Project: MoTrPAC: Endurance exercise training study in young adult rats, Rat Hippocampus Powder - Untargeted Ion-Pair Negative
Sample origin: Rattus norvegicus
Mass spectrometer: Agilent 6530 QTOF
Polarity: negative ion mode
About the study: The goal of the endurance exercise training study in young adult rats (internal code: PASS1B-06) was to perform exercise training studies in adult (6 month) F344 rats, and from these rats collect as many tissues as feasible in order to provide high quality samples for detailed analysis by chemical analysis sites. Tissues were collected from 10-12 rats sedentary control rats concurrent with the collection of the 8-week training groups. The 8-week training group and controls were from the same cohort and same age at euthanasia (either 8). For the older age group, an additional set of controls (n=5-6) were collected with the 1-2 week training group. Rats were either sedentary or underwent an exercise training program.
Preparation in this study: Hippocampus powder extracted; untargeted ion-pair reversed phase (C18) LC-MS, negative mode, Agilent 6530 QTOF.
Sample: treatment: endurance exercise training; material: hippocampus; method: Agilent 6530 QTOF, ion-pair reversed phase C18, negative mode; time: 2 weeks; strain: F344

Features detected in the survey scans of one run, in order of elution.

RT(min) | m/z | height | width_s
15.93 | 727.641 | 1.7e3 | 21
15.93 | 829.265 | 1.5e3 | 8
15.93 | 499.361 | 1.0e3 | 12
15.94 | 552.352 | 4.7e3 | 8
15.94 | 990.175 | 4.1e3 | 5
15.94 | 905.198 | 4.0e3 | 7
15.94 | 1075.153 | 3.1e3 | 5
15.94 | 562.357 | 3.0e3 | 8
15.94 | 1150.696 | 3.0e3 | 7
15.94 | 574.333 | 2.7e3 | 7
15.94 | 1160.130 | 2.4e3 | 6
15.94 | 744.287 | 1.8e3 | 5
15.94 | 961.624 | 1.4e3 | 5
15.94 | 1195.727 | 1.4e3 | 4
15.94 | 437.268 | 1.3e3 | 15
15.94 | 712.441 | 1.3e3 | 9
15.94 | 1012.184 | 1.2e3 | 6
15.94 | 1084.196 | 1.0e3 | 4
15.96 | 1106.670 | 4.4e3 | 6
15.96 | 647.291 | 2.0e3 | 6
15.96 | 1103.697 | 1.7e3 | 8
15.96 | 644.317 | 1.2e3 | 6
15.96 | 543.304 | 1.2e3 | 8
15.98 | 562.313 | 4.9e3 | 7
15.98 | 349.242 | 3.2e3 | 6
15.98 | 283.264 | 2.5e3 | 12
15.98 | 1173.629 | 1.9e3 | 6
15.98 | 789.446 | 1.7e3 | 6
15.99 | 1003.673 | 5.2e3 | 6
15.99 | 1059.667 | 3.5e3 | 7
15.99 | 1088.655 | 3.3e3 | 15
15.99 | 1195.703 | 1.2e3 | 7
15.99 | 669.361 | 1.1e3 | 11
16.01 | 1015.642 | 3.9e3 | 8
16.01 | 508.340 | 2.8e3 | 5
16.01 | 1066.676 | 1.9e3 | 8
16.01 | 1105.739 | 1.8e3 | 5
16.01 | 143.991 | 1.6e3 | 15
16.01 | 1097.221 | 1.1e3 | 11
16.01 | 831.360 | 1.0e3 | 11
16.03 | 1022.648 | 2.8e3 | 8
16.03 | 752.332 | 2.6e3 | 11
16.03 | 1181.198 | 2.1e3 | 13
16.03 | 837.310 | 1.7e3 | 10
16.03 | 611.525 | 1.3e3 | 6
16.03 | 834.336 | 1.2e3 | 9
16.03 | 1020.671 | 1.2e3 | 6
16.03 | 922.286 | 1.2e3 | 12
16.04 | 863.574 | 4.1e3 | 8
16.04 | 618.432 | 3.9e3 | 7
16.04 | 945.575 | 2.3e3 | 8
16.04 | 506.325 | 1.9e3 | 8
16.04 | 1167.832 | 1.7e3 | 6
16.04 | 948.550 | 1.6e3 | 8
16.04 | 586.530 | 1.5e3 | 7
16.04 | 589.195 | 1.3e3 | 9
16.04 | 746.383 | 1.3e3 | 10
16.04 | 510.165 | 1.1e3 | 7
16.04 | 905.510 | 1.1e3 | 7
16.04 | 1002.843 | 1.0e3 | 5
16.06 | 860.599 | 5.5e3 | 6
16.06 | 975.640 | 4.7e3 | 8
16.06 | 425.188 | 3.9e3 | 8
16.06 | 501.242 | 3.1e3 | 8
16.06 | 811.677 | 2.8e3 | 7
16.06 | 437.144 | 2.2e3 | 8
16.06 | 507.191 | 2.1e3 | 9
16.06 | 697.460 | 1.8e3 | 7
16.06 | 1123.808 | 1.7e3 | 5
16.06 | 1079.783 | 1.5e3 | 7
16.06 | 1176.709 | 1.2e3 | 6
16.06 | 942.601 | 1.1e3 | 6
16.07 | 931.616 | 5.4e3 | 7
16.07 | 883.564 | 5.3e3 | 8
16.07 | 886.540 | 4.2e3 | 8
16.07 | 978.623 | 3.5e3 | 8
16.07 | 749.358 | 2.2e3 | 11
16.07 | 700.433 | 1.9e3 | 6
16.07 | 1132.686 | 1.7e3 | 7
16.07 | 1035.754 | 1.5e3 | 5
16.07 | 923.865 | 1.4e3 | 9
16.07 | 1127.835 | 1.1e3 | 7
16.09 | 842.512 | 3.4e3 | 7
16.09 | 504.216 | 2.8e3 | 10
16.09 | 1096.220 | 2.7e3 | 14
16.09 | 586.219 | 1.5e3 | 9
16.09 | 757.313 | 1.3e3 | 12
16.09 | 991.730 | 1.3e3 | 4
16.09 | 1051.517 | 1.2e3 | 14
16.09 | 1083.815 | 1.1e3 | 5
16.11 | 934.594 | 4.5e3 | 8
16.11 | 890.571 | 4.4e3 | 7
16.11 | 795.512 | 4.3e3 | 6
16.12 | 608.393 | 4.6e3 | 10
16.12 | 1044.631 | 3.5e3 | 7
16.12 | 846.544 | 2.6e3 | 8
16.12 | 696.347 | 1.7e3 | 9
16.12 | 1041.657 | 1.6e3 | 8
16.12 | 1089.660 | 1.5e3 | 14
16.12 | 1085.684 | 1.4e3 | 10
